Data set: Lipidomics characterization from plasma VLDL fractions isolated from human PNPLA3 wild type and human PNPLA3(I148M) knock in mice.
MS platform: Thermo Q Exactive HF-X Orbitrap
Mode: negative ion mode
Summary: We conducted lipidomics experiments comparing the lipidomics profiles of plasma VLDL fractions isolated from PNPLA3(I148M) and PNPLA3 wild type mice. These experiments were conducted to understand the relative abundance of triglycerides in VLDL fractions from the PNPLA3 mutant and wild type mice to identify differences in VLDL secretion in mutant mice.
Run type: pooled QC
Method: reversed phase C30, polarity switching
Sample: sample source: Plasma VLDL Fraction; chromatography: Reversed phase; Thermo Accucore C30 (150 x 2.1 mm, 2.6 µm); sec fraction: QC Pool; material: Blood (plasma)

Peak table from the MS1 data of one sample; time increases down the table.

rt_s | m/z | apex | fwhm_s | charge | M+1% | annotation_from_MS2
6 | 346.8723 | 8.9e6 | 56 | - | - |
6 | 348.8701 | 6.8e6 | 56 | - | - |
6 | 356.9012 | 5.2e6 | 54 | 1 | 4 |
6 | 312.9112 | 2.1e6 | 44 | - | - |
6 | 562.8748 | 5.5e5 | 49 | - | - |
9 | 314.9094 | 8.7e5 | 52 | - | - |
9 | 223.7982 | 5.8e5 | 38 | - | - |
12 | 560.8766 | 1.2e6 | 55 | - | - |
12 | 337.9065 | 4.5e5 | 55 | - | - |
12 | 369.8786 | 4.2e5 | 38 | - | - |
12 | 221.8005 | 4.3e5 | 38 | - | - |
13 | 350.8675 | 1.3e6 | 56 | - | - |
25 | 249.0451 | 4.3e5 | 9 | - | - |
32 | 336.8593 | 4.6e5 | 35 | - | - |
33 | 210.8839 | 1.6e6 | 54 | - | - |
34 | 212.8816 | 1.1e6 | 54 | - | - |
34 | 248.9023 | 4.2e5 | 8 | - | - |
37 | 249.0452 | 4.2e5 | 3 | - | - |
39 | 235.9262 | 4.8e6 | 56 | - | - |
42 | 225.9085 | 5.9e5 | 54 | - | - |
43 | 207.9310 | 4.6e5 | 54 | - | - |
45 | 248.9016 | 4.9e5 | 9 | - | - |
50 | 227.9064 | 4.2e5 | 55 | - | - |
58 | 283.8562 | 9.3e5 | 2 | - | - |
58 | 285.8534 | 6.2e5 | 2 | - | - |
58 | 273.8276 | 4.8e6 | 4 | 1 | 4 |
58 | 277.8215 | 1.4e6 | 3 | - | - |
59 | 441.6816 | 5.4e5 | 1 | - | - |
59 | 201.8018 | 2.3e7 | 3 | 1 | 2 |
59 | 219.8916 | 4.3e6 | 4 | 1 | 3 |
59 | 200.8052 | 2.2e6 | 3 | - | - |
59 | 223.8858 | 1.4e6 | 4 | - | - |
59 | 249.0456 | 5.4e5 | 49 | - | - |
60 | 209.8335 | 1.1e7 | 5 | - | - |
60 | 205.8397 | 3.5e7 | 5 | 1 | 0 |
60 | 257.8193 | 5.4e6 | 3 | - | - |
60 | 255.8224 | 4.5e6 | 3 | - | - |
60 | 259.8160 | 2.2e6 | 3 | - | - |
60 | 203.8442 | 2.1e6 | 5 | - | - |
60 | 211.8306 | 1.2e6 | 5 | - | - |
60 | 221.8516 | 1.1e6 | 3 | 1 | 23 |
60 | 206.8397 | 6.6e5 | 5 | 1 | 22 |
60 | 343.9103 | 4.4e5 | 4 | - | - |
60 | 261.8126 | 4.4e5 | 3 | - | - |
61 | 339.9164 | 1.2e6 | 4 | 1 | 12 |
61 | 297.8695 | 1.1e6 | 3 | - | - |
61 | 299.8665 | 1.0e6 | 3 | - | - |
61 | 265.8513 | 4.2e5 | 3 | - | - |
61 | 339.8535 | 9.8e5 | 9 | 1 | 7 |
61 | 229.9205 | 5.9e5 | 19 | - | - |
62 | 217.8654 | 2.3e6 | 22 | - | - |
64 | 225.0169 | 1.4e6 | 7 | 1 | 6 |
64 | 293.0050 | 5.5e5 | 4 | 1 | 11 |
66 | 215.8683 | 3.3e6 | 23 | - | - |
66 | 239.0926 | 5.2e5 | 6 | 1 | 12 |
68 | 359.9189 | 7.2e5 | 9 | - | - |
68 | 361.9157 | 6.6e5 | 9 | - | - |
72 | 273.8277 | 3.2e6 | 13 | - | - |
73 | 275.8244 | 3.0e6 | 13 | 1 | 4 |
73 | 257.8193 | 8.1e5 | 18 | - | - |
73 | 255.8224 | 6.9e5 | 18 | - | - |
73 | 242.1764 | 4.8e5 | 9 | - | - |
74 | 348.8700 | 4.2e6 | 15 | 1 | 2 |
74 | 346.8723 | 5.6e6 | 15 | - | - |
74 | 283.8563 | 1.0e6 | 18 | - | - |
77 | 285.8534 | 6.5e5 | 15 | - | - |
77 | 356.9012 | 9.1e5 | 36 | - | - |
77 | 209.0946 | 4.4e5 | 9 | 1 | 10 |
79 | 363.9253 | 2.0e6 | 7 | 1 | 18 |
79 | 373.9538 | 1.7e6 | 7 | 1 | 21 |
79 | 441.9412 | 6.0e5 | 6 | 1 | 21 |
82 | 237.1262 | 4.4e5 | 9 | - | - |
82 | 248.9019 | 5.2e5 | 15 | - | - |
85 | 293.1763 | 8.8e5 | 8 | 1 | 22 | C17H25O4-
91 | 249.0459 | 5.2e5 | 12 | - | - |
98 | 447.9729 | 2.9e6 | 8 | 1 | 30 |
98 | 437.9440 | 1.4e6 | 9 | - | - |
98 | 458.0018 | 1.3e6 | 7 | 1 | 31 |
98 | 515.9603 | 1.1e6 | 9 | 1 | 28 |
98 | 439.9409 | 1.1e6 | 9 | 1 | 32 |
98 | 525.9890 | 8.5e5 | 8 | 1 | 38 |
98 | 429.0480 | 5.5e5 | 8 | 1 | 29 |
98 | 212.8818 | 5.3e5 | 23 | - | - |
98 | 210.8839 | 7.0e5 | 25 | - | - |
103 | 248.9010 | 5.4e5 | 12 | - | - |
104 | 248.8978 | 4.5e5 | 3 | - | - |
104 | 297.1533 | 6.8e5 | 11 | 1 | 17 |
107 | 231.9317 | 1.7e6 | 2 | - | - |
107 | 225.8972 | 8.0e5 | 2 | - | - |
113 | 249.0448 | 5.5e5 | 14 | - | - |
113 | 248.9014 | 5.2e5 | 10 | - | - |
121 | 248.8979 | 4.7e5 | 7 | - | - |
121 | 311.1691 | 1.3e6 | 12 | - | - |
125 | 523.9889 | 5.8e5 | 11 | - | - |
126 | 600.0083 | 5.7e5 | 11 | 1 | 43 |
126 | 521.9917 | 1.0e6 | 11 | - | - |
126 | 513.9598 | 5.4e5 | 11 | 1 | 36 |
126 | 532.0205 | 5.3e5 | 10 | - | - |
126 | 589.9793 | 7.5e5 | 10 | - | - |
126 | 503.0674 | 5.3e5 | 10 | - | - |
127 | 511.9628 | 6.5e5 | 10 | - | - |
132 | 346.8723 | 1.2e6 | 1 | - | - |
132 | 348.8700 | 8.2e5 | 1 | - | - |
132 | 207.8366 | 4.4e5 | 1 | - | - |
136 | 249.0456 | 5.8e5 | 23 | - | - |
137 | 248.9015 | 6.1e5 | 23 | - | - |
138 | 249.0420 | 4.2e5 | 3 | - | - |
143 | 325.1846 | 1.0e6 | 14 | 1 | 21 |
146 | 248.9008 | 5.8e5 | 13 | - | - |
146 | 588.3318 | 5.4e5 | 11 | 1 | 35 |
149 | 249.0490 | 4.8e5 | 7 | - | - |
151 | 564.3316 | 1.2e6 | 10 | - | - | LPC 18:2, C26H50NO7P [M+HCOO]-
153 | 247.8802 | 6.0e5 | 117 | - | - |
156 | 249.0493 | 4.5e5 | 3 | - | - |
164 | 249.0454 | 6.1e5 | 30 | - | - |
164 | 248.8978 | 4.8e5 | 7 | - | - |
166 | 248.9013 | 6.2e5 | 4 | - | - |
166 | 288.1402 | 6.6e5 | 183 | - | - |
169 | 248.9046 | 4.7e5 | 6 | - | - |
171 | 249.0497 | 4.2e5 | 5 | - | - |
174 | 540.3316 | 7.9e5 | 10 | - | - |
175 | 248.8975 | 5.1e5 | 7 | - | - |
175 | 248.9045 | 4.9e5 | 8 | - | - |
176 | 246.0931 | 4.5e5 | 137 | 1 | 14 |
177 | 248.9012 | 6.1e5 | 20 | - | - |
178 | 663.9989 | 5.0e5 | 6 | 1 | 50 |
178 | 585.9819 | 4.7e5 | 10 | 1 | 57 |
178 | 596.0108 | 4.8e5 | 10 | 1 | 43 |
178 | 606.0399 | 4.2e5 | 11 | 1 | 51 |
183 | 248.9045 | 4.6e5 | 4 | - | - |
186 | 212.9106 | 2.2e7 | 234 | - | - |
186 | 213.9184 | 2.8e6 | 130 | - | - |
186 | 257.9087 | 2.6e6 | 135 | - | - |
186 | 213.9108 | 2.4e6 | 230 | - | - |
186 | 210.9162 | 1.2e6 | 218 | - | - |
186 | 325.8963 | 1.0e6 | 108 | - | - |
186 | 244.9009 | 4.2e5 | 187 | - | - |
187 | 371.8862 | 1.2e6 | 105 | - | - |
191 | 540.3316 | 8.6e6 | 9 | 1 | 29 |
191 | 248.8978 | 4.5e5 | 8 | - | - |
191 | 480.3103 | 4.3e5 | 8 | 1 | 22 |
197 | 303.8988 | 6.5e5 | 133 | - | - |
199 | 259.9006 | 6.3e5 | 182 | - | - |
199 | 248.9048 | 5.1e5 | 13 | - | - |
201 | 574.3946 | 1.4e6 | 9 | - | - |
202 | 573.3911 | 5.0e6 | 9 | - | - |
203 | 566.3472 | 1.3e6 | 10 | 1 | 31 | LPC 18:1, C26H52NO7P [M+HCOO]-
203 | 214.9091 | 6.2e5 | 205 | - | - |
203 | 249.0424 | 5.2e5 | 9 | - | - |
207 | 248.9009 | 6.4e5 | 21 | - | - |
209 | 258.9010 | 2.7e6 | 197 | - | - |
210 | 485.3386 | 1.5e6 | 8 | - | - |
217 | 249.0460 | 6.3e5 | 37 | - | - |
218 | 200.8585 | 2.3e6 | 191 | - | - |
218 | 249.0493 | 4.8e5 | 5 | - | - |
220 | 248.9051 | 4.4e5 | 1 | - | - |
226 | 248.8975 | 5.1e5 | 9 | - | - |
230 | 249.0418 | 4.8e5 | 3 | - | - |
232 | 248.9044 | 4.6e5 | 3 | - | - |
238 | 201.8587 | 5.8e5 | 176 | 1 | 7 |
238 | 248.8975 | 4.4e5 | 2 | - | - |
242 | 202.9286 | 5.4e5 | 308 | - | - |
242 | 249.0422 | 5.1e5 | 2 | - | - |
244 | 249.0491 | 5.7e5 | 5 | - | - |
248 | 248.8974 | 4.6e5 | 4 | - | - |
255 | 248.9044 | 5.4e5 | 4 | - | - |
257 | 248.9017 | 6.4e5 | 4 | - | - |
261 | 248.8975 | 4.5e5 | 2 | - | - |
261 | 239.0596 | 4.2e5 | 7 | - | - |
262 | 680.0591 | 4.5e5 | 11 | 1 | 60 |
264 | 248.9022 | 6.5e5 | 13 | - | - |
271 | 249.0419 | 5.5e5 | 6 | - | - |
272 | 249.0460 | 6.7e5 | 31 | - | - |
273 | 249.0495 | 5.4e5 | 2 | - | - |
276 | 249.0493 | 5.1e5 | 4 | - | - |
277 | 249.0452 | 7.2e5 | 8 | - | - |
280 | 248.8980 | 5.7e5 | 4 | - | - |
280 | 248.9049 | 4.5e5 | 2 | - | - |
283 | 248.8979 | 5.8e5 | 1 | - | - |
286 | 248.8976 | 5.6e5 | 7 | - | - |
286 | 249.0451 | 6.8e5 | 4 | - | - |
288 | 248.9013 | 6.8e5 | 25 | - | - |
291 | 353.2897 | 5.3e5 | 9 | 1 | 13 |
291 | 352.2862 | 2.2e6 | 9 | - | - |
291 | 249.0449 | 6.7e5 | 14 | - | - |
296 | 568.3628 | 4.7e6 | 10 | 1 | 29 |
304 | 379.1587 | 6.9e5 | 8 | 1 | 23 |
305 | 242.9062 | 6.0e5 | 167 | - | - |
305 | 274.8962 | 5.4e5 | 157 | - | - |
307 | 249.0413 | 4.4e5 | 7 | - | - |
311 | 249.0484 | 6.0e5 | 4 | - | - |
312 | 249.0448 | 6.7e5 | 7 | - | - |
313 | 248.8977 | 5.6e5 | 5 | - | - |
317 | 249.0492 | 5.8e5 | 10 | - | - |
322 | 249.0420 | 5.3e5 | 7 | - | - |
323 | 248.8972 | 4.3e5 | 2 | - | - |
331 | 248.9048 | 5.5e5 | 11 | - | - |
332 | 249.0492 | 5.0e5 | 1 | - | - |
336 | 249.0413 | 4.3e5 | 9 | - | - |
340 | 248.8968 | 4.7e5 | 4 | - | - |
